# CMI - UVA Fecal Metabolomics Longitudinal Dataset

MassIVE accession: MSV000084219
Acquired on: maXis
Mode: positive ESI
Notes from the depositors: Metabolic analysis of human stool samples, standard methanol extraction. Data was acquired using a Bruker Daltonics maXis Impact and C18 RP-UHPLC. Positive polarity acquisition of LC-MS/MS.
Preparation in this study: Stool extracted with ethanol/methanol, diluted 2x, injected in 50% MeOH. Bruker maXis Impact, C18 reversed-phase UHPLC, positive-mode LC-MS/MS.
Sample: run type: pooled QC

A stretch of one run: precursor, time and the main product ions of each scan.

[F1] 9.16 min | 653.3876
89.0561 3
108.0802 8
163.9074 3
177.0912 3
181.0036 3
215.0006 3
224.1332 3
243.8742 3
269.0019 3
271.1622 4
311.1446 4
315.1454 3
336.1864 3
337.1054 58
338.1129 9
339.1494 3
371.2378 3
383.1620 3
632.6283 10
649.6128 4
650.6423 4
653.3864 100

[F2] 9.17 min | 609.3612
108.0837 6
121.0995 4
133.9906 5
138.0591 5
139.0376 4
156.1872 5
194.0918 4
200.2052 6
203.1098 5
235.0975 5
235.1286 5
248.0598 5
265.0530 5
267.2768 7
271.1499 5
284.9871 5
327.3389 5
331.1371 8
338.1069 5
378.0280 5
607.6090 5
609.3623 100

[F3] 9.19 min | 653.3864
95.0864 6
165.0969 5
168.1478 4
186.1312 5
193.1898 4
197.0224 4
243.0715 4
257.1443 5
286.9642 6
313.2719 5
323.1518 4
332.7318 4
337.1064 92
338.1115 18
341.1563 4
343.1747 4
349.1346 4
415.8862 5
632.6229 18
633.6390 7
650.6476 10
653.3882 100

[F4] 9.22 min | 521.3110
97.1002 4
116.9671 7
119.0878 4
121.1002 6
123.0798 4
139.0376 4
149.0452 4
155.0881 4
187.0993 4
192.8544 4
196.8475 5
222.9043 6
223.0690 4
225.0427 10
228.1461 4
291.1205 4
293.1393 4
299.0645 13
300.0604 4
344.9664 5
354.1938 5
521.3135 100

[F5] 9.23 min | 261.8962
115.0721 21
115.9638 27
116.9710 50
118.9659 25
135.0826 17
194.0082 23
194.8726 18
201.8861 16
210.8855 36
220.8737 19
228.8951 32
230.8773 17
232.8731 29
233.8943 67
238.0047 17
238.8766 30
243.8873 29
253.9054 17
255.9026 18
257.8813 18
260.1179 39
261.8950 100

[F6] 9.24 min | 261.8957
86.9401 31
90.9770 32
115.9603 32
116.9718 91
126.9791 29
164.9765 31
165.0907 26
178.9844 28
196.9799 35
210.8897 86
212.8922 34
215.8934 45
217.9041 39
227.8693 35
233.0349 31
233.8962 80
235.8895 43
238.8768 100
240.8858 34
243.8862 52
251.9100 53
256.8886 35

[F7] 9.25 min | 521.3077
95.0881 5
123.0820 4
137.1067 5
158.9854 4
167.0564 7
168.0555 7
168.9926 5
182.0461 4
187.0560 4
223.0621 7
250.9781 6
266.9992 6
278.8523 4
281.0587 5
285.0354 5
299.0597 10
336.9221 6
341.2251 5
351.8979 5
437.7185 5
476.4066 8
521.3083 100

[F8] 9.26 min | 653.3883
109.0998 6
115.0715 8
117.0872 5
123.0789 6
138.0716 7
199.0609 4
263.9064 6
265.2500 4
284.3054 7
284.9249 4
337.1040 82
338.1116 14
365.1476 6
413.3760 5
419.1932 5
562.9094 6
607.3900 6
621.5477 5
632.6275 13
633.6516 4
650.6442 9
653.3901 100

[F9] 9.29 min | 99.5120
78.9938 9
79.9970 16
83.9945 10
88.0035 49
88.9381 3
89.0005 7
92.9477 5
97.0085 100
98.0038 10

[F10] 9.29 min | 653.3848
81.0710 4
137.1101 5
150.1383 4
155.0641 4
169.0449 4
172.0372 5
198.0847 4
221.1188 4
284.2914 4
302.3049 4
303.3174 4
324.2453 4
337.1025 49
338.1083 10
366.1387 5
419.1846 4
495.2652 4
588.5197 4
632.6230 8
633.6450 6
651.1411 4
653.3875 100

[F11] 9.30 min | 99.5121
78.9997 6
83.9980 8
88.0038 57
89.0009 7
89.0105 7
92.9468 12
97.0089 100
97.1220 9
98.0020 21

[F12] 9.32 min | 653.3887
83.0485 4
108.0834 5
115.0768 6
117.0946 6
142.9645 5
165.1414 5
170.0541 6
180.1063 4
199.0953 6
237.0982 6
257.1364 4
266.2910 4
284.2995 9
313.1333 4
315.1179 4
337.1056 83
338.1013 10
561.5286 5
632.6447 11
650.5156 6
650.6398 5
653.3878 100

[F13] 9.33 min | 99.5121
78.9987 40
79.9971 14
88.0034 81
89.0007 20
93.0016 12
97.0092 100
98.0061 15

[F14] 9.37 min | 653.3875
83.0848 4
87.0428 5
97.1014 3
101.0962 3
112.0550 4
131.0705 3
137.0556 5
157.0981 4
177.0427 4
232.1490 3
246.7340 3
330.1202 5
337.1079 71
338.1074 6
339.0855 4
339.1188 3
370.7801 4
508.6722 3
642.3631 4
650.6604 4
651.6517 7
653.3841 100

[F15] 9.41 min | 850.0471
99.0422 6
99.0786 6
167.0550 5
225.0483 7
227.9317 8
247.9335 6
248.9077 6
267.0004 6
282.0572 6
283.0320 6
286.0139 7
320.9339 7
355.0712 11
356.0724 7
359.0292 10
371.1049 13
372.1062 8
445.1175 6
543.9722 7
675.9734 16
808.0001 100
809.0003 21

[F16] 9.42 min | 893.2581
117.0945 14
149.0450 21
190.8988 14
223.0669 21
225.0458 18
266.9984 39
268.9796 15
281.0508 31
285.0066 32
298.0823 17
299.0709 15
300.0632 26
341.0227 18
344.9711 15
355.0724 100
356.0743 43
359.0264 31
371.0966 34
373.1030 24
374.0887 20
429.0896 29
841.9011 22

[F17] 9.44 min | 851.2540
87.0428 8
223.0641 15
246.9165 10
267.0003 8
281.0529 18
285.0080 17
297.0926 9
299.0632 15
299.9238 18
337.1064 8
355.0672 17
356.0933 9
357.0650 11
359.0324 13
371.1004 35
372.1001 13
411.9404 9
429.0966 16
445.1219 17
583.9631 8
808.0054 100
809.0062 16

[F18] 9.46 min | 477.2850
99.0422 8
107.0866 7
123.0436 9
123.0812 6
129.0530 5
151.0732 4
156.0166 4
161.9951 6
208.9118 6
244.1873 5
251.0455 7
252.0527 9
263.1560 5
295.1489 4
334.7396 5
337.1211 7
363.1815 8
389.1410 5
392.1060 5
475.2081 7
475.2672 8
477.2869 100

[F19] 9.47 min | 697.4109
123.0371 4
123.0760 3
127.1236 4
133.0845 4
135.0270 3
149.0403 4
163.0346 3
165.1544 4
170.0592 4
170.9962 4
172.0057 3
197.0891 7
199.0600 3
214.1008 3
239.0850 3
271.1112 4
291.1216 5
512.0721 4
539.2693 4
572.3073 4
694.4782 4
697.4146 100

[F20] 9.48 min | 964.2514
147.0656 51
149.0444 55
167.0557 42
221.0850 50
225.0424 37
239.0961 100
240.0922 26
267.0003 45
268.9938 26
281.0531 22
299.0622 98
300.0586 26
301.0521 41
324.9878 27
341.0159 24
355.0672 48
359.0320 40
360.0294 22
401.9850 26
429.0882 67
430.0807 26
503.1016 29

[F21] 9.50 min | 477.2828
83.0491 10
98.9607 9
101.0699 11
142.9897 7
151.1478 12
160.9893 8
165.0692 8
170.0190 8
180.0048 8
184.0654 8
197.0819 8
237.1170 9
251.0914 11
252.0467 8
319.1336 8
338.1583 9
363.1781 16
364.1600 11
417.3343 8
438.1447 8
475.3971 13
477.2794 100

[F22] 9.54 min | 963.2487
91.0591 15
147.0665 34
149.0466 32
167.0547 32
207.0349 12
221.0850 28
225.0432 37
227.0395 13
239.0952 64
267.0026 12
281.0526 35
282.0543 16
285.0121 27
295.1074 11
299.0624 100
300.0591 27
301.0675 12
344.9765 13
355.0740 34
359.0268 41
429.0876 29
503.1120 22

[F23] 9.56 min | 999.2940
167.0542 16
223.0620 21
225.0415 31
226.0454 14
239.0939 25
267.0097 14
281.0499 50
285.0110 32
297.0783 25
299.0684 49
301.0634 14
341.0178 14
355.0681 32
356.0748 14
371.1017 100
372.1016 19
373.0987 19
429.0948 21
431.0954 19
445.1214 37
446.1232 23
503.1117 13

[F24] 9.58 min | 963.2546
147.0618 16
149.0452 15
167.0557 30
221.0858 18
225.0443 25
226.0406 23
239.0995 27
267.0025 24
281.0516 25
282.0536 15
283.0303 16
285.0099 49
299.0626 100
300.0632 19
355.0720 77
356.0689 30
359.0210 27
429.0881 51
430.0908 32
431.0887 22
503.1054 22
504.1113 23

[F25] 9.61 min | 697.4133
137.0595 3
141.0520 3
147.0620 3
167.0524 3
175.1105 4
177.1238 3
179.1070 4
183.0690 3
207.8627 3
225.0553 4
234.8961 3
252.2693 3
291.1611 3
299.0342 4
353.1712 3
364.0645 3
365.1449 3
529.9395 3
645.4926 3
695.2236 3
695.4820 7
697.4170 100

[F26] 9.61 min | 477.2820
85.1038 11
86.0951 7
90.0523 8
95.0857 9
118.9626 5
132.1090 6
135.9681 5
137.0535 8
143.0004 5
154.1286 6
155.0261 6
157.0430 5
159.1003 5
251.0457 6
285.1298 5
363.1718 15
365.1597 5
389.1875 5
416.2042 5
463.0911 5
468.3138 7
477.2807 100

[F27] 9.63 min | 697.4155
125.0638 5
135.0866 4
140.0454 4
170.0614 4
183.0682 4
193.0863 4
207.1307 4
210.9357 3
250.7869 5
263.1244 3
286.0056 4
313.2018 3
395.1518 4
435.8772 4
439.2875 3
447.2182 5
448.2987 4
451.2168 4
505.0561 4
567.3073 4
693.7246 4
697.4141 100

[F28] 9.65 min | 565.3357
99.1173 3
169.0865 2
170.0618 5
181.0816 2
181.9495 2
224.0883 2
227.0935 3
231.7928 2
255.1260 3
259.0876 2
275.9173 3
281.2992 5
282.2858 14
299.3081 7
310.3143 13
315.1378 3
337.1239 4
357.9693 2
453.2111 3
493.2424 3
563.5825 2
565.3353 100

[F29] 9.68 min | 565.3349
81.0321 3
100.0524 3
105.0339 4
110.9151 3
111.0778 4
147.0853 3
149.0929 3
149.9647 3
158.9543 3
225.1160 3
267.0019 3
269.0167 3
282.2776 12
283.2825 5
309.3228 4
310.3100 17
327.3450 10
366.9377 6
448.3054 3
495.2682 4
539.3536 4
565.3355 100

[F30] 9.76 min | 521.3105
88.0510 4
126.0690 5
145.9892 6
149.0484 5
150.8372 5
162.9734 4
167.0548 8
209.0140 4
209.0830 6
223.0661 7
223.0905 4
225.0409 10
239.1008 4
283.0290 5
299.0691 12
300.0630 9
301.0680 8
327.1842 5
333.2784 5
404.2545 5
415.0495 6
521.3087 100

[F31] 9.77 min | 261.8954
86.0540 26
115.9639 28
116.9730 19
118.9675 38
123.0796 28
126.9673 24
141.0501 16
170.9956 18
174.9928 28
191.8952 15
202.8593 27
202.8759 30
215.8914 53
216.8936 24
228.8937 37
233.8975 100
235.8962 22
240.8761 28
243.8804 47
251.9164 20
253.9201 22
261.8981 69

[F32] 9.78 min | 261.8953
100.0373 17
116.9711 36
132.9939 13
136.0827 14
138.0989 13
164.9655 13
192.8747 40
210.8841 48
213.0012 18
223.8633 14
228.8973 13
230.8711 59
233.8969 28
235.8941 24
238.8840 25
240.8736 32
243.8896 20
245.8750 20
249.8967 22
251.9092 31
256.8911 21
261.8990 100

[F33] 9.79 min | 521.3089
101.0578 3
115.9617 4
147.0669 7
170.9906 7
173.1217 5
192.1129 4
223.0695 4
225.0391 5
243.1244 3
243.1376 4
263.1283 5
265.0135 5
281.0523 6
299.0618 11
300.0550 5
329.1611 4
344.9817 6
382.8156 3
409.1956 10
415.0345 6
415.7111 4
521.3095 100

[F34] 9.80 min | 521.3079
99.0480 3
103.0400 3
123.0331 5
123.0792 4
153.9963 3
161.0888 3
167.0587 7
207.0325 3
209.0117 3
216.9991 3
223.0628 10
225.0465 8
243.0843 3
246.8382 3
252.0395 3
276.9450 3
299.0527 5
301.0665 6
365.1481 3
449.2220 3
501.5304 3
521.3080 100

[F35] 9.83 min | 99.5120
78.9973 15
79.9967 14
88.0057 50
89.0019 14
90.0015 6
97.0098 100
98.0069 22

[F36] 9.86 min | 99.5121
78.9992 32
80.9398 8
83.0510 11
84.9724 4
88.0049 57
97.0099 100
98.0008 4

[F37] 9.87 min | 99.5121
82.0614 4
88.0027 42
89.0021 10
97.0089 100
98.0043 28

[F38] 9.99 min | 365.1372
80.9476 13
90.9746 3
136.0467 2
158.9681 2
171.0648 2
179.0651 2
184.8922 2
190.1001 2
226.0706 2
242.8579 2
243.1070 2
243.1209 3
243.8480 1
244.1328 1
249.1169 3
285.2219 2
331.3022 2
362.9531 1
365.1388 100

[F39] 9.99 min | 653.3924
80.9464 8
82.9454 6
87.0407 6
90.9753 8
91.1197 5
136.1227 4
140.0687 7
175.0304 8
177.7979 5
184.8911 9
213.0815 4
298.9732 4
337.1078 14
384.9073 4
400.0853 6
401.7360 4
455.2087 6
559.4261 5
605.3814 4
632.6270 6
651.6853 5
653.3870 100
